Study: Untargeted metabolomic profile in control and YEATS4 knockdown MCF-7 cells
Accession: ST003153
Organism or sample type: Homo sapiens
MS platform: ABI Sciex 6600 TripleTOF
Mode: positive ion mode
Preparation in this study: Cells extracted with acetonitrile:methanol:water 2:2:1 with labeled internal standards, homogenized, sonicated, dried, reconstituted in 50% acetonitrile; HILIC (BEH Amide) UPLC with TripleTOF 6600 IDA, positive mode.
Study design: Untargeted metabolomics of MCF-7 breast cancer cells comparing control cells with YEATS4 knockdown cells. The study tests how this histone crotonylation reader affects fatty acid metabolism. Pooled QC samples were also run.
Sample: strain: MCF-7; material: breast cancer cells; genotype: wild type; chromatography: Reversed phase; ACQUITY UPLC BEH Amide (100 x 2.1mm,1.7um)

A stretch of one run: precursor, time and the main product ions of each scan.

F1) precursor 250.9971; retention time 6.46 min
53.0108 (rel. int. 5)
59.0523 (rel. int. 10)
64.8853 (rel. int. 5)
68.0439 (rel. int. 5)
70.1043 (rel. int. 5)
84.0456 (rel. int. 15)
96.0466 (rel. int. 10)
114.0585 (rel. int. 10)
115.0950 (rel. int. 10)
124.0794 (rel. int. 10)
130.0546 (rel. int. 24)
196.9775 (rel. int. 24)
216.1240 (rel. int. 15)
223.9853 (rel. int. 100)

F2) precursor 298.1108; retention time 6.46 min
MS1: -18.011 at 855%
84.0417 (rel. int. 50)
98.0708 (rel. int. 25)
99.0460 (rel. int. 25)
104.1036 (rel. int. 25)
122.0869 (rel. int. 25)
124.0059 (rel. int. 25)
126.0929 (rel. int. 25)
136.0686 (rel. int. 100)
166.1063 (rel. int. 50)
178.0995 (rel. int. 50)
190.0221 (rel. int. 50)
193.1129 (rel. int. 75)
195.1298 (rel. int. 50)
239.1220 (rel. int. 100)

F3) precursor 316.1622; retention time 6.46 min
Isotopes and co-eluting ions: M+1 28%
51.0142 (rel. int. 5)
70.0678 (rel. int. 100)
72.0831 (rel. int. 5)
75.0555 (rel. int. 5)
84.0456 (rel. int. 11)
93.0729 (rel. int. 5)
104.0878 (rel. int. 5)
107.0857 (rel. int. 11)
111.0809 (rel. int. 5)
116.0726 (rel. int. 11)
173.0937 (rel. int. 22)
184.0773 (rel. int. 11)
199.1115 (rel. int. 11)
201.0896 (rel. int. 11)

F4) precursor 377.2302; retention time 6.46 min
70.0666 (rel. int. 35)
129.1028 (rel. int. 35)
158.0962 (rel. int. 35)
175.1150 (rel. int. 78)
187.0543 (rel. int. 24)
203.1154 (rel. int. 47)
216.1364 (rel. int. 24)
217.1292 (rel. int. 24)
257.0805 (rel. int. 24)
259.1487 (rel. int. 24)
276.1771 (rel. int. 24)
315.1913 (rel. int. 24)
333.2012 (rel. int. 24)
377.2310 (rel. int. 100)

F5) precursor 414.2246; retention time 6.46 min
70.0643 (rel. int. 67)
84.0417 (rel. int. 33)
86.1001 (rel. int. 33)
101.0746 (rel. int. 33)
104.1093 (rel. int. 33)
110.0730 (rel. int. 33)
114.0630 (rel. int. 33)
129.1091 (rel. int. 67)
141.0795 (rel. int. 33)
155.0872 (rel. int. 100)
218.1742 (rel. int. 67)
264.1179 (rel. int. 100)
283.1761 (rel. int. 67)
377.2338 (rel. int. 67)

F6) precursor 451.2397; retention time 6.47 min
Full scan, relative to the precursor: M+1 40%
66.0737 (rel. int. 20)
75.0008 (rel. int. 20)
86.1001 (rel. int. 20)
146.0366 (rel. int. 20)
171.1541 (rel. int. 40)
174.0806 (rel. int. 20)
176.1039 (rel. int. 40)
184.0430 (rel. int. 20)
185.1352 (rel. int. 20)
186.0101 (rel. int. 20)
188.1804 (rel. int. 100)
221.1005 (rel. int. 20)
275.1131 (rel. int. 40)
346.0546 (rel. int. 60)

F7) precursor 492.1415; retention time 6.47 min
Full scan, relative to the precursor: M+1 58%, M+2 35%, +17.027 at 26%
70.0666 (rel. int. 23)
88.9796 (rel. int. 12)
108.0302 (rel. int. 12)
110.0745 (rel. int. 23)
130.0562 (rel. int. 12)
136.0506 (rel. int. 23)
156.0811 (rel. int. 23)
166.0465 (rel. int. 12)
177.0507 (rel. int. 12)
196.0535 (rel. int. 12)
231.0504 (rel. int. 23)
346.0493 (rel. int. 100)
377.2065 (rel. int. 23)
474.2224 (rel. int. 23)

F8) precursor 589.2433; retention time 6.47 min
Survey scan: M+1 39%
57.0447 (rel. int. 20)
60.0021 (rel. int. 20)
61.9953 (rel. int. 20)
80.0336 (rel. int. 20)
91.0959 (rel. int. 20)
104.1079 (rel. int. 20)
123.0266 (rel. int. 20)
129.0533 (rel. int. 20)
180.0931 (rel. int. 100)
226.1612 (rel. int. 40)
280.1124 (rel. int. 40)
509.0996 (rel. int. 80)
527.1249 (rel. int. 80)
571.1005 (rel. int. 40)

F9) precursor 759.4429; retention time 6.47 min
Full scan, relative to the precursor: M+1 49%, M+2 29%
50.0541 (rel. int. 3)
92.9713 (rel. int. 3)
180.0968 (rel. int. 3)
184.0812 (rel. int. 3)
201.0915 (rel. int. 3)
215.1829 (rel. int. 3)
249.0081 (rel. int. 3)
258.1294 (rel. int. 3)
272.2465 (rel. int. 3)
282.0609 (rel. int. 3)
298.1790 (rel. int. 3)
342.0376 (rel. int. 6)
589.3123 (rel. int. 9)
759.4359 (rel. int. 100)

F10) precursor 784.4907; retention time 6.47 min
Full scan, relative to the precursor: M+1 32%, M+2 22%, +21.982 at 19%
80.8934 (rel. int. 2)
99.8954 (rel. int. 2)
111.0350 (rel. int. 2)
153.0619 (rel. int. 2)
159.0997 (rel. int. 2)
184.0793 (rel. int. 2)
215.1251 (rel. int. 2)
220.9125 (rel. int. 2)
228.1013 (rel. int. 2)
272.1931 (rel. int. 2)
311.1027 (rel. int. 2)
315.1688 (rel. int. 4)
759.4397 (rel. int. 13)
784.4955 (rel. int. 100)

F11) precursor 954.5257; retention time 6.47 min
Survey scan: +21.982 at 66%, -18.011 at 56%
133.0608 (rel. int. 20)
234.0186 (rel. int. 20)
235.2478 (rel. int. 20)
248.1351 (rel. int. 40)
279.7338 (rel. int. 20)
299.1140 (rel. int. 20)
330.0992 (rel. int. 20)
344.1227 (rel. int. 20)
346.0049 (rel. int. 20)
388.7214 (rel. int. 20)
405.4648 (rel. int. 20)
425.0754 (rel. int. 20)
647.0775 (rel. int. 40)
784.5073 (rel. int. 100)

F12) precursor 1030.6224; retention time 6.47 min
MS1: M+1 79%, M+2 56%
172.0672 (rel. int. 8)
185.8242 (rel. int. 8)
194.0985 (rel. int. 8)
272.2604 (rel. int. 8)
289.9276 (rel. int. 8)
301.8327 (rel. int. 8)
303.1085 (rel. int. 8)
320.3721 (rel. int. 8)
330.0865 (rel. int. 8)
669.5447 (rel. int. 16)
778.8925 (rel. int. 16)
832.3528 (rel. int. 16)
954.5136 (rel. int. 48)
1030.6105 (rel. int. 100)

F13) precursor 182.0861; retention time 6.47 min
53.0159 (rel. int. 14)
65.0383 (rel. int. 14)
68.0532 (rel. int. 28)
75.9188 (rel. int. 14)
78.9847 (rel. int. 14)
83.0014 (rel. int. 28)
91.0557 (rel. int. 93)
95.0630 (rel. int. 100)
97.0533 (rel. int. 14)
98.0374 (rel. int. 14)
98.9789 (rel. int. 85)
119.0531 (rel. int. 42)
123.0531 (rel. int. 28)
136.0850 (rel. int. 57)

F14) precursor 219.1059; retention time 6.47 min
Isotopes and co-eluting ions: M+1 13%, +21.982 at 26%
44.0514 (rel. int. 45)
56.0471 (rel. int. 6)
70.0643 (rel. int. 11)
74.0254 (rel. int. 6)
82.0643 (rel. int. 6)
84.0456 (rel. int. 100)
85.0315 (rel. int. 11)
88.0792 (rel. int. 6)
95.0534 (rel. int. 11)
98.9761 (rel. int. 23)
102.0604 (rel. int. 17)
130.0514 (rel. int. 23)
148.0698 (rel. int. 17)
156.0724 (rel. int. 11)

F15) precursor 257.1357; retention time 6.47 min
61.0858 (rel. int. 20)
70.0666 (rel. int. 40)
81.0768 (rel. int. 20)
83.0629 (rel. int. 100)
84.0482 (rel. int. 40)
86.1001 (rel. int. 60)
86.8633 (rel. int. 20)
87.1006 (rel. int. 20)
104.1079 (rel. int. 40)
105.1126 (rel. int. 60)
110.0745 (rel. int. 40)
128.0876 (rel. int. 40)
178.0995 (rel. int. 40)
185.0262 (rel. int. 40)

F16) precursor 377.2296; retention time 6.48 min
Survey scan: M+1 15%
70.0690 (rel. int. 18)
74.0617 (rel. int. 9)
113.0746 (rel. int. 9)
116.0741 (rel. int. 13)
130.0947 (rel. int. 18)
133.1014 (rel. int. 13)
158.0944 (rel. int. 27)
175.1243 (rel. int. 100)
203.1095 (rel. int. 22)
259.1533 (rel. int. 31)
315.1988 (rel. int. 13)
333.2038 (rel. int. 18)
360.2121 (rel. int. 13)
377.2256 (rel. int. 98)

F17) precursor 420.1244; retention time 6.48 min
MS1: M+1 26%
57.0712 (rel. int. 50)
76.0217 (rel. int. 50)
115.0890 (rel. int. 50)
127.0827 (rel. int. 50)
129.1076 (rel. int. 50)
130.0546 (rel. int. 50)
149.0255 (rel. int. 50)
162.0309 (rel. int. 50)
175.1243 (rel. int. 50)
179.0573 (rel. int. 100)
188.0416 (rel. int. 50)
211.0244 (rel. int. 50)
215.0551 (rel. int. 50)
377.2338 (rel. int. 100)

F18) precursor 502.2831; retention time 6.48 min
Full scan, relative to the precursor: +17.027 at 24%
46.0673 (rel. int. 10)
70.0666 (rel. int. 10)
114.0601 (rel. int. 21)
115.0769 (rel. int. 10)
129.1060 (rel. int. 10)
208.0786 (rel. int. 10)
215.1128 (rel. int. 10)
233.9520 (rel. int. 10)
245.0565 (rel. int. 10)
251.1238 (rel. int. 10)
256.0968 (rel. int. 10)
258.0572 (rel. int. 10)
368.0454 (rel. int. 41)
502.2860 (rel. int. 100)

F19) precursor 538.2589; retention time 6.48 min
126.0598 (rel. int. 67)
136.0768 (rel. int. 67)
147.0676 (rel. int. 33)
175.1262 (rel. int. 67)
177.1068 (rel. int. 67)
188.1129 (rel. int. 67)
205.1032 (rel. int. 100)
227.0730 (rel. int. 67)
281.0682 (rel. int. 100)
283.0602 (rel. int. 67)
317.1630 (rel. int. 67)
405.3969 (rel. int. 67)
502.2797 (rel. int. 100)
505.1342 (rel. int. 67)

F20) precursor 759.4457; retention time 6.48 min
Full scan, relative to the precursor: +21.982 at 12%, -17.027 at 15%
75.9972 (rel. int. 2)
105.9457 (rel. int. 2)
146.8666 (rel. int. 2)
160.0726 (rel. int. 2)
184.0945 (rel. int. 2)
233.2710 (rel. int. 2)
281.0587 (rel. int. 4)
282.0610 (rel. int. 2)
283.0602 (rel. int. 2)
304.9489 (rel. int. 2)
312.1472 (rel. int. 2)
323.2260 (rel. int. 2)
504.1240 (rel. int. 4)
759.4475 (rel. int. 100)

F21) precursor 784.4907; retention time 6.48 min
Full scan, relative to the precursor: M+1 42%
70.0678 (rel. int. 2)
102.9482 (rel. int. 2)
104.0534 (rel. int. 2)
120.0873 (rel. int. 4)
177.8483 (rel. int. 2)
203.8853 (rel. int. 2)
220.0944 (rel. int. 2)
228.1034 (rel. int. 2)
240.1402 (rel. int. 2)
258.1588 (rel. int. 2)
470.3285 (rel. int. 4)
524.1027 (rel. int. 4)
759.4321 (rel. int. 10)
784.4838 (rel. int. 100)

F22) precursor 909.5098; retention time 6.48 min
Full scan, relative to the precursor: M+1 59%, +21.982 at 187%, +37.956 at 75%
84.0520 (rel. int. 8)
89.0764 (rel. int. 8)
94.9260 (rel. int. 8)
126.0456 (rel. int. 8)
144.8891 (rel. int. 8)
241.1256 (rel. int. 8)
263.1321 (rel. int. 8)
304.6961 (rel. int. 8)
318.0370 (rel. int. 8)
337.0577 (rel. int. 8)
602.0616 (rel. int. 15)
616.8238 (rel. int. 15)
784.5074 (rel. int. 74)
909.5018 (rel. int. 100)

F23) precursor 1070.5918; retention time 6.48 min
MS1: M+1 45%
148.9844 (rel. int. 50)
186.8717 (rel. int. 50)
211.1367 (rel. int. 50)
251.2441 (rel. int. 50)
293.7810 (rel. int. 50)
294.9770 (rel. int. 100)
308.7301 (rel. int. 50)
316.9603 (rel. int. 50)
330.0865 (rel. int. 50)
346.0598 (rel. int. 50)
353.7148 (rel. int. 50)
909.5314 (rel. int. 100)
909.7815 (rel. int. 100)
910.1207 (rel. int. 100)

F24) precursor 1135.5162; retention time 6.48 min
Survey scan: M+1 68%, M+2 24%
119.9272 (rel. int. 4)
146.1368 (rel. int. 4)
163.0450 (rel. int. 4)
173.1289 (rel. int. 4)
178.0189 (rel. int. 4)
187.8355 (rel. int. 4)
257.2473 (rel. int. 4)
288.7801 (rel. int. 4)
310.7013 (rel. int. 4)
325.0731 (rel. int. 4)
330.0916 (rel. int. 4)
363.9720 (rel. int. 4)
1070.5901 (rel. int. 11)
1135.5323 (rel. int. 100)

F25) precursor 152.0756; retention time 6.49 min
44.0607 (rel. int. 10)
49.9687 (rel. int. 10)
50.9701 (rel. int. 10)
53.0385 (rel. int. 10)
56.0513 (rel. int. 12)
57.0129 (rel. int. 10)
59.8966 (rel. int. 10)
60.0130 (rel. int. 10)
77.0422 (rel. int. 24)
83.0308 (rel. int. 12)
106.0730 (rel. int. 12)
107.0770 (rel. int. 100)
124.0169 (rel. int. 12)
134.0646 (rel. int. 48)

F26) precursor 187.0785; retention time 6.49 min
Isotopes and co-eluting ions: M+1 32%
40.9614 (rel. int. 67)
46.0711 (rel. int. 33)
57.0341 (rel. int. 33)
60.8860 (rel. int. 33)
70.0654 (rel. int. 33)
80.0286 (rel. int. 33)
83.0846 (rel. int. 33)
84.0469 (rel. int. 100)
88.0251 (rel. int. 67)
100.0135 (rel. int. 33)
104.0420 (rel. int. 33)
106.0672 (rel. int. 33)
107.0770 (rel. int. 33)
142.0393 (rel. int. 67)

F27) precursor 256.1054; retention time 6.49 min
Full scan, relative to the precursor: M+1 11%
45.0353 (rel. int. 13)
56.0513 (rel. int. 9)
60.0816 (rel. int. 13)
71.0784 (rel. int. 9)
86.1001 (rel. int. 40)
104.1108 (rel. int. 100)
123.0593 (rel. int. 9)
124.0622 (rel. int. 13)
125.0032 (rel. int. 62)
166.0701 (rel. int. 32)
167.0132 (rel. int. 9)
179.0159 (rel. int. 9)
184.0735 (rel. int. 13)
256.1035 (rel. int. 9)

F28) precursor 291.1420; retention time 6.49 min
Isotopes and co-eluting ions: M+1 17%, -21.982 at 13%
60.0565 (rel. int. 34)
70.0678 (rel. int. 67)
71.0512 (rel. int. 50)
95.0644 (rel. int. 34)
112.0919 (rel. int. 34)
115.0890 (rel. int. 50)
116.0756 (rel. int. 67)
125.0048 (rel. int. 34)
142.0309 (rel. int. 34)
158.0944 (rel. int. 50)
175.1262 (rel. int. 100)
186.0772 (rel. int. 34)
188.0628 (rel. int. 34)
228.1119 (rel. int. 50)

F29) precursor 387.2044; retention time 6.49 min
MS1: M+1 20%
70.0666 (rel. int. 100)
90.0593 (rel. int. 10)
102.0561 (rel. int. 7)
104.1079 (rel. int. 10)
123.0624 (rel. int. 10)
136.0670 (rel. int. 7)
141.1096 (rel. int. 47)
169.1029 (rel. int. 24)
173.0956 (rel. int. 10)
184.0774 (rel. int. 10)
201.0936 (rel. int. 47)
290.1502 (rel. int. 10)
298.1596 (rel. int. 17)
346.0651 (rel. int. 13)

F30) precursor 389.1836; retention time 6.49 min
70.0678 (rel. int. 100)
74.0629 (rel. int. 60)
84.0817 (rel. int. 60)
111.0498 (rel. int. 40)
129.0581 (rel. int. 60)
159.0820 (rel. int. 40)
171.1155 (rel. int. 80)
187.0793 (rel. int. 40)
199.1214 (rel. int. 40)
213.0955 (rel. int. 40)
215.1437 (rel. int. 40)
260.0840 (rel. int. 40)
292.1189 (rel. int. 100)
387.1907 (rel. int. 40)
